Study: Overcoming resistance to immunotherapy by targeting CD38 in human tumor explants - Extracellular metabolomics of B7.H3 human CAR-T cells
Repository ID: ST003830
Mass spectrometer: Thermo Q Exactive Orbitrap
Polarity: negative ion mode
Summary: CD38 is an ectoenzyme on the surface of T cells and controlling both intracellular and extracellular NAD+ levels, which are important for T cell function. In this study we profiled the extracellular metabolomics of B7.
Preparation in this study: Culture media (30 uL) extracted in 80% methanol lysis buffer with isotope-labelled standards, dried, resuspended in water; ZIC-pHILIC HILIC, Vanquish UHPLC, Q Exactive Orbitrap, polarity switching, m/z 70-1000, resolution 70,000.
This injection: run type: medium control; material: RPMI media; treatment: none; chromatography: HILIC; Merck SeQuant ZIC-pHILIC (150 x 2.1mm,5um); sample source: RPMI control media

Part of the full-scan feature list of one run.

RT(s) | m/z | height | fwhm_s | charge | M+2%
542 | 307.114 | 3.3e6 | 11 | 1 | -
543 | 352.093 | 5.3e7 | 11 | - | -
543 | 338.077 | 3.8e7 | 8 | - | -
543 | 533.152 | 6.4e6 | 13 | 1 | -
543 | 165.034 | 4.1e6 | 10 | - | -
543 | 310.114 | 3.8e6 | 9 | - | -
544 | 101.024 | 4.6e7 | 6 | - | -
544 | 88.040 | 1.4e7 | 7 | - | -
544 | 131.035 | 1.1e7 | 5 | - | -
544 | 165.047 | 4.6e6 | 11 | - | -
544 | 75.009 | 3.4e6 | 14 | - | -
547 | 179.056 | 1.0e8 | 13 | 1 | 1
547 | 143.035 | 2.5e7 | 15 | 1 | -
547 | 359.119 | 2.1e7 | 10 | 1 | 3
547 | 87.009 | 7.7e6 | 33 | - | -
547 | 149.045 | 6.4e6 | 13 | 1 | 8
547 | 269.087 | 4.7e6 | 13 | 1 | -
549 | 89.024 | 9.5e7 | 7 | 1 | 1
549 | 113.024 | 8.3e7 | 13 | 1 | 1
549 | 101.024 | 6.3e7 | 6 | 1 | 1
549 | 71.014 | 3.7e7 | 9 | 1 | -
549 | 119.035 | 2.3e7 | 11 | 1 | -
549 | 131.035 | 1.9e7 | 8 | - | -
549 | 96.970 | 8.1e6 | 15 | - | -
549 | 95.014 | 4.9e6 | 13 | - | -
550 | 295.042 | 1.8e7 | 14 | 1 | 10
550 | 85.029 | 1.1e7 | 15 | 1 | -
550 | 125.024 | 8.1e6 | 17 | - | -
550 | 83.014 | 4.3e6 | 16 | - | -
550 | 73.029 | 3.1e6 | 17 | - | -
551 | 161.045 | 9.2e7 | 15 | 1 | 1
552 | 547.167 | 7.2e6 | 9 | 1 | 6
552 | 130.087 | 3.5e6 | 51 | - | -
552 | 75.009 | 3.3e6 | 9 | - | -
553 | 367.105 | 9.5e7 | 13 | 1 | 3
553 | 94.980 | 2.6e7 | 16 | - | -
553 | 366.109 | 2.3e7 | 13 | - | -
553 | 555.155 | 5.2e6 | 8 | 1 | -
553 | 203.020 | 3.1e6 | 11 | - | -
555 | 325.125 | 3.8e7 | 8 | 1 | 2
555 | 351.074 | 4.1e6 | 11 | - | -
557 | 321.063 | 5.2e6 | 11 | 1 | -
557 | 145.055 | 4.7e6 | 7 | - | -
557 | 333.111 | 3.0e6 | 8 | - | -
558 | 313.113 | 1.4e7 | 10 | 1 | 2
558 | 130.051 | 5.7e6 | 11 | - | -
558 | 382.104 | 3.5e6 | 8 | - | -
559 | 145.062 | 7.5e8 | 11 | 1 | 1
559 | 127.051 | 5.1e7 | 10 | 1 | -
559 | 128.035 | 4.6e7 | 18 | - | -
559 | 383.100 | 1.4e7 | 8 | 1 | -
559 | 379.069 | 1.1e7 | 13 | 1 | -
559 | 167.043 | 8.5e6 | 13 | 1 | -
559 | 146.059 | 5.6e6 | 10 | 1 | -
559 | 114.056 | 3.6e6 | 59 | - | -
559 | 378.073 | 3.3e6 | 13 | - | -
560 | 195.051 | 3.0e7 | 9 | 1 | 1
561 | 113.035 | 3.8e6 | 3 | - | -
563 | 363.074 | 1.6e7 | 8 | 1 | -
563 | 124.007 | 1.5e7 | 6 | 1 | 5
563 | 82.030 | 4.3e6 | 21 | 1 | -
563 | 362.077 | 4.0e6 | 8 | - | -
563 | 142.998 | 3.2e6 | 10 | - | -
565 | 349.058 | 3.9e6 | 9 | 1 | -
565 | 266.088 | 3.2e6 | 13 | 1 | -
566 | 375.037 | 8.4e6 | 10 | 1 | 3
567 | 131.046 | 9.7e7 | 10 | 1 | 1
567 | 359.042 | 6.1e7 | 9 | 1 | 3
567 | 94.980 | 2.5e7 | 10 | - | -
567 | 113.035 | 1.8e7 | 10 | 1 | -
567 | 358.046 | 1.5e7 | 9 | - | -
567 | 124.007 | 1.0e7 | 8 | - | -
567 | 174.017 | 7.0e6 | 16 | - | -
567 | 347.042 | 3.1e6 | 10 | 1 | -
568 | 175.024 | 4.3e8 | 14 | 1 | 1
568 | 115.003 | 1.1e7 | 15 | 1 | -
568 | 317.032 | 9.5e6 | 11 | 1 | 2
568 | 114.019 | 8.8e6 | 13 | 1 | -
569 | 351.057 | 1.1e7 | 10 | 1 | 4
569 | 278.998 | 3.3e6 | 14 | - | -
572 | 421.096 | 4.5e6 | 14 | 1 | -
573 | 226.996 | 3.5e6 | 17 | 1 | -
574 | 94.980 | 2.6e7 | 7 | - | -
574 | 186.004 | 8.7e6 | 12 | 1 | -
574 | 362.036 | 3.4e6 | 12 | 1 | -
576 | 367.052 | 8.5e6 | 21 | 1 | -
576 | 225.099 | 6.0e6 | 12 | 1 | -
580 | 94.980 | 2.6e7 | 10 | - | -
581 | 104.035 | 2.0e7 | 5 | - | -
582 | 273.025 | 7.1e6 | 12 | 1 | -
583 | 145.014 | 1.5e7 | 15 | 1 | 1
583 | 215.033 | 4.3e6 | 5 | - | -
585 | 104.035 | 5.5e7 | 9 | 1 | 1
585 | 74.025 | 1.4e7 | 12 | 1 | -
585 | 243.014 | 1.1e7 | 12 | 1 | 2
585 | 173.009 | 5.0e6 | 14 | 1 | -
587 | 129.019 | 1.2e7 | 16 | 1 | -
587 | 147.030 | 6.1e6 | 23 | - | -
587 | 247.045 | 3.5e6 | 22 | 1 | -
589 | 196.072 | 6.2e6 | 9 | 1 | -
592 | 146.046 | 2.2e8 | 12 | 1 | 1
592 | 128.035 | 3.3e7 | 14 | 1 | 1
592 | 102.056 | 1.1e7 | 10 | 1 | -
592 | 152.059 | 9.9e6 | 10 | - | -
592 | 174.041 | 5.7e6 | 10 | 1 | -
592 | 315.081 | 4.8e6 | 9 | 1 | -
595 | 131.082 | 5.9e6 | 8 | 1 | -
595 | 174.088 | 5.0e6 | 10 | 1 | -
595 | 168.028 | 4.6e6 | 13 | 1 | -
596 | 145.014 | 7.7e6 | 29 | - | -
601 | 94.980 | 2.8e7 | 17 | - | -
601 | 75.009 | 5.3e6 | 6 | 1 | -
603 | 132.030 | 1.7e8 | 10 | 1 | 1
603 | 137.040 | 8.5e6 | 9 | - | -
603 | 287.049 | 5.3e6 | 9 | 1 | -
603 | 115.003 | 4.7e6 | 12 | 1 | -
603 | 88.040 | 4.4e6 | 12 | 1 | -
604 | 154.012 | 3.3e6 | 12 | 1 | -
607 | 435.078 | 7.1e6 | 14 | 1 | 4
607 | 364.069 | 4.8e6 | 20 | 1 | -
607 | 104.035 | 3.3e6 | 7 | - | -
608 | 337.106 | 8.3e6 | 12 | 1 | 2
612 | 277.056 | 9.6e6 | 16 | 1 | 2
612 | 166.014 | 3.4e6 | 10 | 1 | -
613 | 122.025 | 3.0e6 | 10 | 1 | -
616 | 164.056 | 6.5e7 | 16 | 1 | 1
616 | 172.958 | 3.0e6 | 68 | - | -
618 | 94.980 | 2.9e7 | 21 | - | -
618 | 89.024 | 8.2e6 | 36 | - | -
618 | 274.104 | 4.1e6 | 9 | 1 | -
620 | 117.019 | 4.6e7 | 9 | 1 | 1
621 | 260.023 | 4.3e6 | 14 | 1 | 4
622 | 87.009 | 1.1e7 | 9 | - | -
627 | 94.980 | 2.9e7 | 9 | - | -
628 | 409.043 | 3.6e7 | 10 | 1 | 4
628 | 391.032 | 3.0e7 | 10 | 1 | 3
628 | 427.053 | 1.2e7 | 9 | 1 | 4
628 | 408.046 | 9.1e6 | 12 | - | -
628 | 390.036 | 7.9e6 | 10 | - | -
628 | 99.009 | 4.7e6 | 12 | - | -
628 | 419.067 | 4.6e6 | 15 | 1 | 5
628 | 85.029 | 3.9e6 | 14 | - | -
628 | 455.084 | 3.1e6 | 10 | 1 | -
629 | 87.009 | 1.7e7 | 9 | 1 | 1
630 | 209.030 | 1.8e7 | 20 | 1 | 2
630 | 383.046 | 1.4e7 | 17 | 1 | 4
630 | 401.057 | 1.3e7 | 16 | 1 | 4
631 | 191.019 | 8.9e7 | 21 | 1 | 1
631 | 147.030 | 6.1e7 | 21 | 1 | 1
631 | 129.019 | 5.1e7 | 21 | 1 | 1
631 | 111.008 | 9.1e6 | 13 | - | -
631 | 99.009 | 5.7e6 | 9 | 1 | -
631 | 165.040 | 5.3e6 | 27 | 1 | -
635 | 260.998 | 4.4e6 | 10 | 1 | 11
636 | 239.016 | 1.4e8 | 10 | 1 | 9
637 | 96.969 | 2.3e7 | 3 | - | -
637 | 87.009 | 1.8e7 | 12 | - | -
637 | 120.012 | 1.0e7 | 9 | 1 | 5
637 | 247.030 | 3.1e6 | 9 | - | -
637 | 151.984 | 3.0e6 | 9 | - | -
638 | 407.027 | 7.5e6 | 6 | 1 | -
638 | 425.038 | 4.1e6 | 5 | 1 | -
638 | 163.025 | 3.9e6 | 14 | 1 | -
640 | 78.959 | 1.6e7 | 3 | - | -
640 | 336.993 | 8.4e6 | 8 | 1 | 9
640 | 207.014 | 4.1e6 | 9 | 1 | -
641 | 288.996 | 8.4e6 | 8 | 1 | -
641 | 307.007 | 3.5e6 | 8 | 1 | -
642 | 128.035 | 1.6e7 | 5 | - | -
644 | 96.969 | 3.9e8 | 7 | 1 | 1
644 | 158.925 | 1.5e7 | 10 | - | -
644 | 314.905 | 7.7e6 | 15 | - | -
644 | 412.882 | 5.2e6 | 15 | - | -
645 | 194.946 | 2.9e8 | 10 | 1 | 2
645 | 176.936 | 2.3e8 | 10 | 1 | 1
645 | 292.923 | 5.1e7 | 10 | 1 | 3
645 | 414.846 | 1.8e7 | 12 | 1 | 3
645 | 398.886 | 3.6e6 | 14 | - | -
646 | 96.969 | 3.8e8 | 10 | 1 | 1
646 | 254.913 | 1.6e7 | 12 | - | -
646 | 174.947 | 1.5e7 | 15 | - | -
646 | 512.822 | 1.3e7 | 14 | 1 | 5
646 | 334.879 | 1.3e7 | 10 | 1 | 3
646 | 236.902 | 9.1e6 | 10 | - | -
646 | 390.900 | 7.6e6 | 9 | - | -
648 | 78.959 | 4.6e7 | 10 | - | -
649 | 128.035 | 2.9e7 | 16 | 1 | 1
649 | 216.928 | 6.9e6 | 19 | - | -
652 | 277.032 | 4.1e6 | 13 | 1 | 5
653 | 177.004 | 5.6e6 | 15 | 1 | -
653 | 113.024 | 5.1e6 | 31 | - | -
653 | 377.017 | 3.1e6 | 9 | 1 | -
655 | 133.014 | 4.3e7 | 10 | 1 | 1
655 | 105.019 | 2.5e7 | 17 | 1 | 1
655 | 115.003 | 6.1e6 | 9 | 1 | -
655 | 319.011 | 3.0e6 | 7 | 1 | -
656 | 179.056 | 1.2e8 | 13 | 1 | 1
656 | 161.045 | 1.3e7 | 28 | 1 | -
656 | 282.966 | 3.1e6 | 9 | 1 | -
657 | 365.053 | 8.4e6 | 8 | 1 | -
